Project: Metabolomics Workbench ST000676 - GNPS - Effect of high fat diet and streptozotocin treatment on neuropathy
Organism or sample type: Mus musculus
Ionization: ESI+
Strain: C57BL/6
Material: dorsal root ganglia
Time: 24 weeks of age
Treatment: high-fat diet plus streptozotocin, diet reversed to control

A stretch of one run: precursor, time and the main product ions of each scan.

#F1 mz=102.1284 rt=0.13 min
50-100%: 60.0458,102.1247
10-50%: 60.0820

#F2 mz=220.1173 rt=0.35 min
50-100%: 90.0536,184.0917,202.1017
10-50%: 72.0450,98.0217,116.0303,124.0722,142.0811,176.1143
0-10%: 95.0476

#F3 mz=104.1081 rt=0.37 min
50-100%: 58.0669,60.0823,104.1054
0-10%: 59.0743

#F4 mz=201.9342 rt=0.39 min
50-100%: 201.9331
0-10%: 55.0599,102.0876,104.1040,119.9990,121.0985,142.9872,184.1251,184.1411

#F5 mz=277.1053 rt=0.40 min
50-100%: 277.1041
10-50%: 112.8959
0-10%: 136.9395

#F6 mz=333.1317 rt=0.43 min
50-100%: 136.9400,234.9173
10-50%: 333.1323

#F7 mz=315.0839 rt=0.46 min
50-100%: 315.0860
0-10%: 114.8893,136.9416,140.1436,150.9766,208.1761,233.0790,270.9936,271.1121,297.1192

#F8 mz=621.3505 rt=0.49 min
50-100%: 330.1577
10-50%: 425.1364,621.3500

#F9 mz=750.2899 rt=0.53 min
50-100%: 364.1197
10-50%: 425.1366,750.2883

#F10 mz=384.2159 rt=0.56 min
50-100%: 384.2145
10-50%: 59.0635
0-10%: 248.2420,302.1296,302.1512,309.1039,326.1587,366.3246,367.1424,367.2687

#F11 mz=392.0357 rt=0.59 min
50-100%: 375.2482,376.2587
10-50%: 149.0212,374.2513
0-10%: 136.9390,279.1558,318.3063,332.3094,357.2314,374.2333

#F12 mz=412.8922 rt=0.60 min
50-100%: 88.1122,396.2283
0-10%: 88.0823,105.0716,304.2167,326.1547,378.1970,378.2127,396.2028

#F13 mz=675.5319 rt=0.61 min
50-100%: 487.9048,675.5295
10-50%: 300.2775,376.2604,460.4126,599.5466
0-10%: 140.1449,486.4308,488.4069

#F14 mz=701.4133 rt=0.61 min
50-100%: 376.2600,701.4156
10-50%: 326.1630

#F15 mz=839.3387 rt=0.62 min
50-100%: 453.1680
10-50%: 425.1371,463.3646,464.3686,839.3400

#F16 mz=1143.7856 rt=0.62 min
50-100%: 376.2596,393.2861,768.5359
10-50%: 751.5115,1143.7910

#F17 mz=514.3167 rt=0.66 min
50-100%: 514.3187
10-50%: 414.2158,416.2158
0-10%: 100.1130,119.0872,139.1216,279.1655,415.2131,452.1589,452.1769

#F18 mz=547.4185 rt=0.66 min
50-100%: 376.2599
10-50%: 172.1694,172.2044

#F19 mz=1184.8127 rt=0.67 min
50-100%: 434.3126
10-50%: 809.5613,1184.8151

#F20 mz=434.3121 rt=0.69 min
50-100%: 434.3127
10-50%: 59.0634,417.2182
0-10%: 119.0858,120.0892,121.0921,135.0807,136.0831,283.1428,376.2578

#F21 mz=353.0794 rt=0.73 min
50-100%: 353.0790
0-10%: 59.0648,135.0787,149.0627,279.1350,292.2071,295.2194,335.1598,335.2547,336.1774

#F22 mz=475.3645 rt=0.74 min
50-100%: 376.2594,475.3643
10-50%: 59.0634,416.2181
0-10%: 100.1135,119.0860,302.1895,317.1076,458.2161,458.2370

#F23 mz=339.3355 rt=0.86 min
50-100%: 339.3372
10-50%: 140.1427
0-10%: 58.0684,149.0563,158.9960,219.0135,256.9720,278.9623,321.2422,321.2932

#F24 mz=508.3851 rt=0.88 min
50-100%: 230.2479,508.3860
10-50%: 239.1495,283.1752
0-10%: 135.1152,191.1787,195.1233

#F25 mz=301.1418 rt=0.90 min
50-100%: 301.1406
10-50%: 58.0679,140.1429
0-10%: 141.1464,209.1524,210.1537,235.1657,236.1691,240.2333,264.2350

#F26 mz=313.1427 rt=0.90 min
50-100%: 91.0546,149.0222,313.1447
10-50%: 149.0593,205.0836
0-10%: 121.0288,226.2231,239.0698,278.2206,296.2351

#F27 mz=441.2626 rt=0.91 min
50-100%: 441.2604
0-10%: 180.9793,198.9870,199.9959,300.2807,301.2847,312.1178,321.1366,381.1241,424.2345

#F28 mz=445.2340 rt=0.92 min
50-100%: 445.2340
10-50%: 59.0639
0-10%: 202.9611,220.9664,300.2771,301.1381,333.0961,333.1134,428.2997,428.3874

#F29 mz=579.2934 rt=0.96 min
50-100%: 301.1390
10-50%: 522.2798
0-10%: 194.9968,195.0061,300.2769,300.7825,486.4341,521.3082,535.0616

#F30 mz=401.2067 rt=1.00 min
50-100%: 401.2055
10-50%: 59.0635,88.1124,89.1166,341.0813
0-10%: 175.1104,319.1124,366.3045,383.2997,384.3366
